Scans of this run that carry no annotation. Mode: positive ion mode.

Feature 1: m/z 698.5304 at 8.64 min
303.245 100
381.319 94
185.132 92
201.127 85
168.105 52
84.082 49
282.285 48
86.098 35
385.253 29
267.140 26

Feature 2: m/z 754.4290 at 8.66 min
554.318 100
568.335 87
737.411 59
636.324 53
650.341 50
554.400 36
231.082 24
255.045 24
454.155 23
537.373 23

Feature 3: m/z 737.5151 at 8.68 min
637.427 100
437.308 68
537.409 51
337.289 41
323.212 29
423.230 26
223.110 19
523.332 13
123.091 7
106.064 6

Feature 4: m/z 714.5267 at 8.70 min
201.127 100
84.082 33
319.240 30
396.307 27
200.119 22
397.315 17
183.116 16
102.093 13
165.105 12
401.248 12

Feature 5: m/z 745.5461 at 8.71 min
201.127 100
397.315 40
317.225 27
84.082 26
284.203 20
401.248 15
660.358 10
102.093 10
181.100 9
234.150 9

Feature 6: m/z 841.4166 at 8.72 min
168.102 100
841.414 99
507.191 72
723.299 42
525.201 36
773.457 29
408.159 19
641.295 18
823.443 12
311.993 12

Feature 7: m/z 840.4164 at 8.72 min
840.420 100
168.102 87
506.192 70
722.300 43
524.202 32
822.445 27
640.295 19
407.161 16
792.440 11
810.450 10

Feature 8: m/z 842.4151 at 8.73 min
168.102 100
842.422 98
508.195 67
724.306 51
526.205 32
774.466 29
409.163 18
507.192 16
642.305 13
169.105 12

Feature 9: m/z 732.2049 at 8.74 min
673.201 100
659.192 95
658.190 58
672.206 35
640.179 35
645.181 25
600.180 24
586.166 19
627.170 15
682.190 13

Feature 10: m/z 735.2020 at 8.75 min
662.186 100
661.179 83
643.167 56
675.195 54
648.170 38
589.156 32
603.172 28
630.160 24
676.198 23
685.178 20

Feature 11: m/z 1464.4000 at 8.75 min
734.206 100
732.208 96
730.205 75
731.211 59
733.208 57
671.191 29
658.182 28
673.189 27
657.176 21
659.180 20

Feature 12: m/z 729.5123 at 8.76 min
201.127 100
361.252 37
369.282 28
401.248 20
84.082 14
569.403 12
165.105 7
161.131 7
102.093 6
154.089 5

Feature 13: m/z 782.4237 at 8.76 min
782.430 100
540.299 18
622.305 14
397.156 10
414.159 7
764.417 7
594.311 5
366.149 5
379.145 5
523.273 5

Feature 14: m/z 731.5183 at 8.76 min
201.127 100
202.130 50
658.189 26
362.254 25
84.082 21
361.251 19
657.182 18
370.285 18
371.288 16
203.132 15

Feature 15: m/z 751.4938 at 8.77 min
751.494 100
365.216 28
565.333 12
409.268 6
609.385 5
465.233 4
309.252 4
509.368 4
223.105 2
265.116 2

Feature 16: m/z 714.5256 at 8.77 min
201.127 100
84.082 38
396.307 36
319.240 35
200.119 29
183.116 20
397.315 17
102.093 16
165.105 12
318.232 12

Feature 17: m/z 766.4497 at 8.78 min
766.457 100
566.340 18
648.345 11
620.351 5
549.313 5
452.161 4
467.246 4
405.245 4
484.248 4
748.447 3

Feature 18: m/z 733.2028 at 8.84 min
660.187 100
659.180 64
674.198 53
673.196 50
641.170 43
646.172 33
601.173 30
587.158 28
628.161 16
683.181 14

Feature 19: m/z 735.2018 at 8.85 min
662.186 100
661.180 65
675.195 55
643.168 42
676.197 40
648.171 36
589.156 29
603.172 28
630.161 16
685.179 15

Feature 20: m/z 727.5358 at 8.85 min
201.127 100
319.240 26
409.314 24
84.082 19
401.248 13
102.093 11
165.105 7
100.041 6
154.089 6
183.116 6

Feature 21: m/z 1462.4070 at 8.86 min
732.201 100
731.204 71
730.196 63
671.184 29
658.174 25
673.182 21
659.173 19
657.168 14
672.188 14
640.155 8

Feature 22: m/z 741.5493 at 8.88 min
201.127 100
84.082 22
319.240 20
401.248 18
423.331 15
361.252 10
102.093 10
165.105 8
381.283 8
154.089 7

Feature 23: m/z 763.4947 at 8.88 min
763.495 100
365.216 31
565.333 12
421.267 7
621.383 5
201.123 5
321.252 4
521.365 4
223.105 4
465.232 3

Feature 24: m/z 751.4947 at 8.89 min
751.492 100
365.216 29
565.332 11
409.268 7
609.383 5
309.251 4
509.367 4
465.232 3
223.105 2
549.338 2

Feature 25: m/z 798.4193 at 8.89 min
798.424 100
650.336 67
568.331 44
622.342 20
551.305 18
668.347 11
407.238 7
469.238 6
497.255 5
453.243 5

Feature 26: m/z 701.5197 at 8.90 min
201.127 100
84.082 38
319.240 30
383.299 26
401.248 17
102.093 11
165.105 8
183.116 8
154.089 7
284.264 6

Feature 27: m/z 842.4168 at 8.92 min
168.102 100
509.192 66
725.301 45
527.201 36
410.161 22
643.297 16
313.993 9
201.124 8
508.192 8
295.983 8

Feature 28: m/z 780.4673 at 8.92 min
780.461 100
580.345 18
662.352 11
124.999 10
105.069 6
121.064 6
169.025 6
763.375 5
634.357 4
419.255 4

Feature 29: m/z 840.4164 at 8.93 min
840.413 100
168.102 95
506.192 66
722.301 47
524.202 34
407.160 19
640.296 16
310.993 9
505.190 8
201.123 7

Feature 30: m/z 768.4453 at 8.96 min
768.451 100
568.329 13
582.347 11
568.414 9
751.423 8
650.334 7
551.387 6
664.353 6
650.424 5
622.425 4

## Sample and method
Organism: Streptomyces coelicolor
MS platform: Orbitrap ID-X
Run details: method: Orbitrap ID-X LC-MS/MS; extract: butanol
Data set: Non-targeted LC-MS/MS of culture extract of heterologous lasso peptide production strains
